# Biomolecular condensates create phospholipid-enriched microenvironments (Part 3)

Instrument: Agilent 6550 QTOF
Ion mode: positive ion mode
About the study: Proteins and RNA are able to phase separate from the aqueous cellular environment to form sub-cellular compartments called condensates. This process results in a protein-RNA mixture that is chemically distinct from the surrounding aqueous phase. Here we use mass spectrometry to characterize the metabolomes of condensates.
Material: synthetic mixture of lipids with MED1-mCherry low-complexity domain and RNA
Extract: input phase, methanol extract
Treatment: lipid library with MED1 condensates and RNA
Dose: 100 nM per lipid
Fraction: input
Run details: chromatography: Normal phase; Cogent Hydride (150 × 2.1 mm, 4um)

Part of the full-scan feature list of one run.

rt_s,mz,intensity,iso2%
1659,291.190,5.6e4,-
1667,238.117,7.7e4,-
1673,161.091,2.2e5,-
1673,310.230,1.0e5,-
1675,203.101,2.0e5,-
1675,322.128,1.6e5,-
1675,295.197,1.2e5,-
1675,330.094,1.1e5,-
1675,197.148,9.0e4,-
1675,253.138,6.5e4,-
1675,292.109,6.3e4,-
1675,257.170,5.5e4,-
1677,307.110,8.0e6,2
1677,293.170,1.3e6,-
1677,225.144,1.2e6,-
1677,325.197,8.9e5,4
1677,221.112,7.5e5,-
1677,277.175,5.1e5,-
1677,235.164,3.8e5,-
1677,251.232,3.4e5,-
1677,294.097,2.7e5,-
1677,237.216,2.2e5,-
1677,309.201,1.8e5,-
1677,312.184,1.7e5,-
1677,235.088,1.6e5,-
1677,219.132,1.3e5,-
1677,343.106,1.3e5,-
1677,302.191,1.0e5,-
1677,279.155,7.0e4,-
1677,239.158,6.6e4,-
1677,265.175,5.6e4,-
1678,209.112,1.1e5,-
1685,169.087,7.8e4,-
1691,197.155,9.3e4,-
1697,321.131,1.3e6,-
1697,295.104,5.4e4,-
1701,308.119,9.7e5,-
1701,315.082,3.0e5,-
1701,322.134,1.7e5,-
1704,292.115,6.6e4,-
1706,235.094,1.7e5,-
1708,307.116,8.5e6,-
1708,295.203,1.2e5,-
1709,293.100,2.7e6,-
1712,329.091,8.4e5,-
1712,237.216,2.2e5,-
1712,326.199,1.9e5,15
1714,236.167,6.2e4,-
1714,312.184,1.6e5,-
1714,209.112,1.1e5,-
1714,197.148,8.8e4,-
1714,295.098,5.5e4,-
1716,308.112,9.5e5,-
1716,161.091,2.2e5,-
1716,322.128,1.7e5,-
1716,222.115,1.1e5,-
1716,169.080,7.1e4,-
1716,265.174,5.5e4,-
